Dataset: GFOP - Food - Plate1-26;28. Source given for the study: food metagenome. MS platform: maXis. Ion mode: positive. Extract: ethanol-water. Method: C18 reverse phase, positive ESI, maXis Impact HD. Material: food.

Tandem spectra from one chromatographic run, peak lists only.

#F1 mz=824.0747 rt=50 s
mz,intensity
203.0524,100
204.0582,6
365.1015,4
644.0104,48
645.0110,10

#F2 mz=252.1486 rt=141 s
mz,intensity
84.0838,6
108.0207,5
112.1131,8
136.0167,2
151.0401,100
152.0448,10
208.0985,10
209.0988,2

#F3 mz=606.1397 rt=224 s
mz,intensity
155.0834,5
191.0501,3
287.0583,11
315.0317,7
317.0112,100
318.0155,16
319.0182,9
342.0436,4
343.0266,26
344.0336,4
345.0284,4
360.0458,9
477.0964,15
478.0978,6
517.0934,20
518.1006,5
519.0940,3

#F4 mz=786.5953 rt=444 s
mz,intensity
125.0014,3
184.0730,100
185.0760,6
786.6000,11

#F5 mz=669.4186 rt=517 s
mz,intensity
413.1771,13
414.1827,4
497.3032,6
669.4174,100

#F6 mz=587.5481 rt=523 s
mz,intensity
558.0284,5
587.5486,100

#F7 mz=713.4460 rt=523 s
mz,intensity
429.1716,13
430.1796,3
713.4459,100

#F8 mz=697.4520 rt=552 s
mz,intensity
229.1537,3
413.1798,10
414.1836,3
525.3409,7
575.5015,3
599.5051,3
601.5190,5
602.5273,2
603.5333,3
695.4550,2
697.4487,100

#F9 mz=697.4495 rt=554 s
mz,intensity
413.1795,8
525.3384,12
577.5139,5
597.4854,4
601.5214,16
602.5113,6
603.5311,4
697.4523,100

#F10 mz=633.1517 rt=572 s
mz,intensity
223.0611,10
224.0636,3
225.0611,6
226.0434,3
227.0454,4
285.0099,8
286.0097,6
287.0077,5
299.0633,15
300.0660,3
301.0595,9
355.0680,8
356.0729,8
357.0693,17
358.0709,7
359.0296,7
361.0182,4
633.1503,100

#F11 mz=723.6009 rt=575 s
mz,intensity
723.6011,100

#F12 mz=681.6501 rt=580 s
mz,intensity
364.3591,15
365.3591,7
381.3835,100
382.3883,34
383.3950,5
397.3882,6
645.6277,76
646.6317,31
647.6285,9
679.4766,6

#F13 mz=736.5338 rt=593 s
mz,intensity
184.0734,1
736.5340,100

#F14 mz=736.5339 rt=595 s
mz,intensity
482.3131,1
736.5335,100

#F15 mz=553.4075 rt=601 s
mz,intensity
209.1171,3
241.1404,15
243.1614,3
280.2738,4
281.2946,3
282.2825,25
283.2861,5
295.2746,7
296.2603,15
297.1685,10
297.2657,6
298.1718,3
299.3057,8
313.2779,10
550.6278,53
551.6339,25
553.4086,100

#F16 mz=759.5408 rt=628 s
mz,intensity
124.9991,3
184.0737,100
185.0786,4
759.5416,3

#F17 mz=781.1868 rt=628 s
mz,intensity
146.9795,3
184.0741,75
223.0648,6
224.0620,2
225.0459,4
261.2227,4
281.0498,3
285.0141,5
299.0625,6
300.0588,6
301.0581,5
335.2610,8
337.2711,7
355.0705,11
356.0677,6
357.0698,13
358.0681,3
359.0306,5
360.0282,5
361.0233,7
371.1006,5
372.1040,4
373.1055,3
429.0860,4
597.4865,3
778.5632,3
779.5190,3
781.1875,100

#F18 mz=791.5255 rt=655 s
mz,intensity
184.0725,6
185.0760,1
511.2883,6
512.2875,2
535.2868,9
536.2850,2
615.4957,4
616.5009,1
629.4682,2
789.5423,1
791.5283,100

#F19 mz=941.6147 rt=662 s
mz,intensity
685.3731,4
941.6175,100

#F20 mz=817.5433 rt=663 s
mz,intensity
533.2738,7
534.2771,3
539.3140,3
540.3264,1
635.5821,1
641.5135,4
815.5709,3
817.5428,100

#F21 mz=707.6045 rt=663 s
mz,intensity
190.9036,1
705.4766,1
705.5933,1
707.6060,100

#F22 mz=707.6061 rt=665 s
mz,intensity
705.4575,1
705.5892,4
707.6064,100

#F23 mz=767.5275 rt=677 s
mz,intensity
483.3010,1
511.2885,18
512.2940,5
591.4973,3
592.4965,2
767.5278,100

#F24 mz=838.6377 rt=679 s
mz,intensity
838.4932,1
838.6378,100

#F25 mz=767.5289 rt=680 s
mz,intensity
101.0693,3
313.2743,3
511.2882,22
512.2928,5
591.4908,6
592.4888,3
647.6382,3
765.5585,7
767.5256,100

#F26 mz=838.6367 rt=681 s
mz,intensity
838.6373,100

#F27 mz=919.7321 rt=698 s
mz,intensity
319.2241,11
320.2279,3
613.4779,3
614.4782,3
637.4777,5
639.4958,9
919.7388,100

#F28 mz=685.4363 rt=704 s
mz,intensity
685.4371,100

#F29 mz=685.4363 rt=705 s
mz,intensity
685.4362,100

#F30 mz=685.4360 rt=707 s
mz,intensity
685.4362,100
